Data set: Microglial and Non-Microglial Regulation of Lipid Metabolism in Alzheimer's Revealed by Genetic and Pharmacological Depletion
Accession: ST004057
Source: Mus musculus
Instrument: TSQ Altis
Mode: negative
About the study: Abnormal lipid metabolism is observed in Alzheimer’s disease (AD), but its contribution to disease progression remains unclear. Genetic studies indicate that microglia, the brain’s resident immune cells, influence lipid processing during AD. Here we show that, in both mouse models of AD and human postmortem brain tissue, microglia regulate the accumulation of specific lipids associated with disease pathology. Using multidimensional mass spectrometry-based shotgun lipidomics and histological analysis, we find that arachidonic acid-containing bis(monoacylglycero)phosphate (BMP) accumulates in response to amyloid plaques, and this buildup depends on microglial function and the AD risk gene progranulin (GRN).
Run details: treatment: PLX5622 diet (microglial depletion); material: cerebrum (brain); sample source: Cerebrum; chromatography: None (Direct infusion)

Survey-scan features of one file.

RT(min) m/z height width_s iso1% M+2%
0.21 973.4 2.7e4 9 - -
0.21 951.4 2.4e4 8 - -
0.21 651.2 1.8e4 4 - -
0.23 944.2 2.8e4 23 - -
0.23 963.1 2.7e4 17 79 -
0.23 919.4 2.6e4 3 - -
0.23 993.7 2.5e4 6 - -
0.23 906.3 2.3e4 8 - -
0.23 658.2 2.1e4 15 - -
0.24 758.5 5.6e4 2 - -
0.24 607.5 2.8e4 6 - -
0.24 955.7 2.8e4 6 - -
0.24 989.5 2.5e4 7 - -
0.24 801.3 2.2e4 7 - -
0.24 620.1 2.2e4 4 - -
0.24 936.5 2.1e4 7 - -
0.24 957.8 1.9e4 4 - -
0.24 846.0 1.7e4 7 - -
0.24 712.1 1.6e4 3 - -
0.24 811.9 1.5e4 9 - -
0.25 707.5 5.8e4 6 - -
0.25 611.2 4.2e4 4 - -
0.25 947.0 4.1e4 10 - -
0.25 606.3 3.8e4 6 - -
0.25 604.4 3.7e4 22 - -
0.25 876.1 3.4e4 6 - -
0.25 872.9 3.4e4 6 - -
0.25 821.2 2.9e4 6 - -
0.25 680.3 2.9e4 10 - -
0.25 940.7 2.8e4 6 - -
0.25 968.7 2.6e4 6 - -
0.25 928.5 2.5e4 6 - -
0.25 975.7 2.5e4 13 - -
0.25 603.2 1.9e4 7 - -
0.25 827.2 1.9e4 9 - -
0.25 996.2 1.9e4 13 - -
0.27 651.5 5.2e4 15 - -
0.27 802.9 4.3e4 5 - -
0.27 621.4 4.0e4 6 - -
0.27 623.9 3.7e4 7 - -
0.27 920.2 3.5e4 5 - -
0.27 949.6 3.5e4 11 - -
0.27 916.8 3.1e4 6 - -
0.27 941.5 3.1e4 6 - -
0.27 608.5 3.0e4 6 - -
0.27 988.1 3.0e4 10 - -
0.27 954.0 2.9e4 10 - -
0.27 882.1 2.8e4 8 - -
0.27 900.7 2.5e4 22 - -
0.28 705.3 6.0e4 7 55 -
0.28 879.5 4.1e4 10 - -
0.28 740.8 3.5e4 6 - -
0.28 991.7 3.4e4 6 - -
0.28 732.0 3.0e4 10 - -
0.28 971.7 2.8e4 3 - -
0.28 981.0 2.7e4 7 - -
0.28 692.0 2.6e4 6 - -
0.28 924.7 1.8e4 6 - -
0.29 907.7 4.5e4 17 - -
0.29 962.7 4.1e4 6 - -
0.29 829.5 3.7e4 10 - -
0.29 815.9 3.7e4 12 - -
0.29 695.5 3.7e4 8 - -
0.29 620.4 3.6e4 8 - -
0.29 877.8 3.0e4 6 - -
0.29 949.9 2.3e4 8 - -
0.31 827.6 5.7e4 17 - -
0.31 831.2 5.0e4 5 - -
0.31 973.9 4.9e4 6 - -
0.31 715.1 4.2e4 7 - -
0.31 843.4 4.0e4 9 - -
0.31 706.2 3.9e4 6 - -
0.31 853.7 3.7e4 17 - -
0.31 942.7 3.1e4 7 - -
0.31 920.7 2.8e4 6 - -
0.31 983.4 2.5e4 9 - -
0.32 646.4 6.5e4 12 - -
0.32 851.7 4.4e4 16 - -
0.32 910.5 4.3e4 14 - -
0.32 968.4 3.5e4 9 - -
0.32 978.3 3.4e4 7 - -
0.32 632.4 3.3e4 18 - -
0.32 932.3 3.2e4 5 - -
0.32 972.4 3.1e4 10 - -
0.32 669.0 2.9e4 6 - -
0.32 961.4 2.8e4 13 - -
0.32 616.5 2.5e4 10 - -
0.32 984.0 2.2e4 12 - -
0.33 714.7 5.1e4 7 - -
0.33 932.7 3.4e4 7 - -
0.33 961.8 2.6e4 6 - -
0.33 938.8 2.4e4 13 - -
0.35 708.6 8.0e4 19 - -
0.35 653.2 4.3e4 6 - -
0.35 697.5 4.1e4 14 - -
0.35 964.7 3.7e4 14 - -
0.35 872.5 3.7e4 10 88 -
0.35 854.5 3.6e4 10 - -
0.35 949.1 3.6e4 6 - -
0.35 635.6 3.6e4 8 - -
0.35 990.4 3.5e4 6 - -
0.35 974.6 3.4e4 10 - -
0.35 898.5 3.2e4 3 - -
0.35 828.9 3.2e4 9 - -
0.35 926.4 2.7e4 14 - -
0.35 996.9 2.6e4 10 - -
0.35 901.3 2.5e4 14 - -
0.35 957.4 2.3e4 11 - -
0.36 856.6 7.4e4 7 - -
0.36 730.4 7.3e4 8 - -
0.36 820.9 4.8e4 8 - -
0.36 667.0 3.3e4 5 - -
0.36 668.0 3.1e4 7 - -
0.36 941.1 2.9e4 6 - -
0.36 912.2 2.6e4 12 - -
0.36 977.2 2.5e4 18 - -
0.36 971.2 2.3e4 10 - -
0.37 713.4 5.6e4 15 - -
0.37 665.1 4.1e4 6 - -
0.37 959.2 3.3e4 9 - -
0.37 985.5 2.8e4 15 - -
0.37 967.1 2.7e4 8 - -
0.37 875.0 2.7e4 4 - -
0.39 704.8 4.5e4 4 - -
0.39 638.5 4.4e4 10 - -
0.39 603.4 4.3e4 6 - -
0.39 695.8 4.0e4 8 - -
0.39 956.6 3.7e4 16 - -
0.39 896.8 3.5e4 8 - -
0.39 991.6 3.5e4 8 87 -
0.39 923.3 3.4e4 29 - -
0.39 920.9 3.2e4 9 - -
0.39 853.3 3.1e4 6 - -
0.39 977.6 3.0e4 17 - -
0.39 917.9 2.9e4 6 - -
0.39 626.6 2.9e4 6 - -
0.40 785.9 5.6e4 11 - -
0.40 817.5 5.1e4 20 - -
0.40 847.6 4.6e4 10 - -
0.40 909.8 4.6e4 6 - -
0.40 892.9 4.0e4 6 - -
0.40 895.1 3.9e4 5 - -
0.40 913.8 3.5e4 10 - -
0.40 943.7 3.5e4 23 - -
0.40 989.8 3.0e4 17 92 -
0.40 978.0 2.7e4 4 - -
0.40 946.5 2.6e4 14 - -
0.41 682.1 4.0e4 10 - -
0.41 933.7 3.4e4 12 - -
0.41 606.5 3.2e4 19 - -
0.41 972.8 3.1e4 14 - -
0.41 939.5 3.0e4 4 - -
0.41 628.3 3.0e4 11 - -
0.41 994.9 2.6e4 12 - -
0.43 868.6 6.1e4 8 - -
0.43 819.4 5.2e4 16 - -
0.43 981.2 4.6e4 7 - -
0.43 882.6 4.5e4 14 - -
0.43 605.4 4.1e4 20 - -
0.43 948.6 4.0e4 7 71 -
0.43 966.0 3.8e4 6 - -
0.43 927.5 3.6e4 10 - -
0.43 931.5 3.4e4 10 - -
0.43 870.8 3.4e4 22 - -
0.43 989.1 3.1e4 12 - -
0.43 875.5 2.8e4 16 - -
0.43 897.8 2.7e4 10 - -
0.43 937.0 1.9e4 6 - -
0.43 904.1 1.6e4 6 - -
0.44 646.7 5.5e4 4 - -
0.44 901.6 3.4e4 12 - -
0.44 785.2 3.3e4 13 - -
0.44 631.7 2.5e4 8 - -
0.45 803.5 5.0e4 18 - -
0.45 706.7 3.9e4 14 - -
0.45 969.1 3.5e4 7 - -
0.45 801.0 3.0e4 5 - -
0.45 960.1 1.9e4 13 - -
0.47 858.7 6.8e4 22 - -
0.47 643.4 5.2e4 16 - -
0.47 735.7 4.9e4 9 - -
0.47 658.5 4.8e4 34 - -
0.47 957.3 4.2e4 5 79 -
0.47 995.4 3.2e4 12 - -
0.47 945.5 3.2e4 12 - -
0.47 943.3 2.9e4 13 - -
0.47 934.7 2.9e4 18 - -
0.47 725.8 2.5e4 6 - -
0.48 881.6 6.7e4 23 - -
0.48 847.5 5.1e4 5 - -
0.48 879.8 4.8e4 17 - -
0.48 935.5 3.3e4 25 - -
0.48 652.5 3.0e4 16 - -
0.48 946.1 3.0e4 3 - -
0.48 931.8 2.6e4 6 - -
0.49 785.6 6.4e4 18 - -
0.49 649.3 4.5e4 9 - -
0.49 976.5 3.3e4 7 - -
0.49 963.5 3.1e4 6 - -
0.51 633.4 3.8e4 4 - -
0.51 952.0 3.8e4 6 - -
0.51 942.4 3.4e4 5 - -
0.51 924.5 3.4e4 4 - -
0.51 952.6 3.1e4 24 - -
0.51 965.1 2.8e4 9 - -
0.52 849.8 6.6e4 3 - -
0.52 877.6 4.9e4 28 - -
0.52 992.2 3.7e4 12 100 -
0.52 969.6 3.6e4 6 97 -
0.52 966.6 3.5e4 25 - -
0.52 985.2 2.9e4 9 - -
0.52 949.8 1.9e4 9 - -
0.54 711.5 6.1e4 27 - -
0.54 954.3 4.6e4 6 - -
0.54 664.2 4.1e4 6 - -
0.54 981.9 3.5e4 33 - -
0.54 961.4 3.3e4 12 - -
0.54 980.7 3.2e4 17 - -
0.54 956.2 3.1e4 10 - -
0.54 936.6 2.7e4 23 - -
0.55 946.7 4.3e4 6 - -
0.55 978.5 3.7e4 4 71 -
0.56 650.5 4.8e4 9 - -
0.56 891.4 4.7e4 8 - -
0.56 869.5 4.2e4 39 - -
0.56 915.4 3.8e4 20 - -
0.56 913.5 3.7e4 26 - -
0.56 959.5 3.6e4 13 - -
0.56 927.2 3.0e4 8 - -
0.58 869.8 5.1e4 8 - -
0.58 851.5 4.5e4 14 - -
0.58 910.8 3.1e4 6 86 -
0.58 962.2 2.6e4 12 - -
0.59 818.6 7.0e4 14 - -
0.59 922.9 4.1e4 11 - -
0.59 933.3 3.4e4 15 - -
0.59 636.8 2.4e4 6 - -
0.60 677.5 6.2e4 22 - -
0.60 756.2 3.9e4 6 - -
0.60 829.6 3.9e4 16 - -
0.60 881.0 3.8e4 6 - -
0.60 948.2 2.3e4 7 - -
0.62 720.6 7.0e4 36 - -
0.62 757.3 5.1e4 10 - -
0.62 665.5 4.9e4 24 - -
0.62 817.8 4.7e4 5 - -
0.62 608.7 4.2e4 4 - -
0.62 606.3 2.2e4 6 - -
0.62 937.8 2.2e4 6 - -
0.63 650.2 4.3e4 6 - -
0.63 873.4 4.2e4 3 - -
0.63 946.3 2.9e4 9 - -
0.64 934.1 3.9e4 7 - -
0.64 965.5 3.6e4 16 - -
0.64 708.0 2.4e4 7 - -
0.66 785.4 5.6e4 5 - -
0.66 667.7 3.9e4 10 - -
0.66 950.9 3.7e4 11 - -
0.66 988.5 3.7e4 8 - -
0.66 949.5 3.6e4 17 - -
0.66 996.7 3.4e4 9 - -
0.66 853.5 3.4e4 14 - -
0.66 903.2 3.3e4 6 - -
0.66 998.8 3.2e4 11 - -
0.66 610.8 2.3e4 7 - -
0.67 845.5 6.4e4 26 - -
0.67 921.1 3.1e4 15 - -
0.67 941.9 2.7e4 9 - -
0.68 864.2 4.5e4 4 - -
0.68 647.2 4.1e4 8 - -
0.68 948.7 3.8e4 10 - -
0.68 936.3 3.7e4 8 - -
0.68 996.1 3.4e4 6 - -
0.68 911.3 3.3e4 10 - -
0.68 917.2 3.3e4 6 - -
0.68 977.4 2.3e4 10 - -
0.68 896.0 2.2e4 6 - -
0.70 990.8 4.0e4 12 - -
0.70 934.4 3.9e4 7 - -
0.70 856.3 3.8e4 6 - -
0.70 735.9 3.8e4 6 - -
0.70 854.1 3.4e4 7 - -
0.70 974.0 2.5e4 6 - -
0.71 860.7 5.6e4 36 62 -
0.71 909.4 5.5e4 10 66 -
0.71 879.2 4.3e4 8 - -
0.71 906.2 4.0e4 10 - -
0.71 975.6 3.9e4 22 - -
0.71 926.6 3.8e4 26 92 -
0.71 668.4 3.7e4 18 - -
0.71 918.8 3.6e4 13 - -
0.71 922.0 3.2e4 18 - -
0.72 681.5 7.0e4 19 - -
0.72 951.4 3.8e4 14 80 -
0.74 893.6 5.5e4 13 - -
0.74 924.9 4.0e4 11 - -
0.74 988.9 3.5e4 2 - -
0.74 967.8 3.4e4 7 - -
0.74 998.5 3.4e4 8 95 -
0.74 900.3 3.2e4 15 - -
0.74 959.8 2.8e4 8 - -
0.74 997.1 2.5e4 10 - -
0.75 966.3 4.1e4 10 - -
0.75 652.8 3.9e4 6 - -
0.75 898.0 3.6e4 8 - -
0.75 650.4 3.6e4 6 - -
0.75 725.9 3.5e4 3 - -
0.76 832.5 5.3e4 6 - -
0.76 983.3 4.3e4 13 51 -
0.76 920.2 3.8e4 7 - -
0.76 710.0 3.6e4 6 - -
0.76 986.1 2.0e4 15 - -
0.78 759.8 5.4e4 6 - -
0.78 847.8 5.0e4 18 - -
0.78 623.4 3.9e4 44 - -
0.78 626.4 3.6e4 18 - -
0.78 997.7 3.4e4 7 - -
0.78 962.6 3.2e4 11 - -
0.78 919.4 3.2e4 5 - -
0.78 988.0 1.8e4 5 - -
0.79 759.6 6.3e4 18 - -
0.79 900.7 4.5e4 10 - -
0.79 851.4 4.0e4 13 - -
0.79 986.7 3.8e4 29 - -
0.79 953.0 3.6e4 8 - -
0.79 630.4 3.5e4 18 - -
0.79 927.1 2.4e4 6 - -
0.79 676.7 2.4e4 4 - -
0.80 849.2 7.4e4 3 - -
0.80 782.8 5.1e4 6 - -
0.80 975.1 4.3e4 4 - -
0.80 972.7 4.0e4 11 - -
0.80 939.6 3.3e4 17 - -
0.80 938.1 2.7e4 3 - -
0.82 801.2 5.3e4 9 - -
0.82 635.0 4.1e4 6 - -
0.82 958.1 3.8e4 4 - -
0.82 620.6 3.8e4 6 - -
0.82 960.7 3.4e4 15 - -
0.82 971.1 3.2e4 18 - -
0.83 819.7 6.0e4 10 - -
0.83 818.7 6.0e4 9 - -
0.83 878.2 4.1e4 6 - -
0.83 847.4 4.0e4 10 - -
0.83 922.8 3.6e4 6 - -
0.83 981.0 3.1e4 8 - -
0.84 691.8 4.6e4 6 - -
0.84 945.1 3.7e4 4 - -
0.84 852.6 3.5e4 6 - -
0.84 918.4 3.1e4 12 - -
0.86 983.4 3.6e4 6 - -
0.86 737.8 3.3e4 7 - -
0.86 948.7 3.1e4 8 - -
0.86 957.6 2.9e4 23 - -
0.86 829.9 2.9e4 6 - -
0.86 940.7 2.9e4 20 - -
0.86 985.1 2.7e4 4 - -
0.87 977.8 4.0e4 6 - -
0.87 908.3 3.0e4 6 - -
0.88 808.0 4.3e4 8 - -
0.88 650.2 3.0e4 8 - -
0.90 706.4 5.4e4 30 - -
0.90 951.3 3.5e4 3 - -
0.90 992.1 2.5e4 11 - -
0.90 630.1 2.3e4 7 - -
0.91 646.9 4.6e4 3 - -
0.91 985.3 3.0e4 4 - -
0.92 853.1 3.5e4 6 - -
0.95 958.8 4.9e4 11 - -
0.95 906.1 3.8e4 6 - -
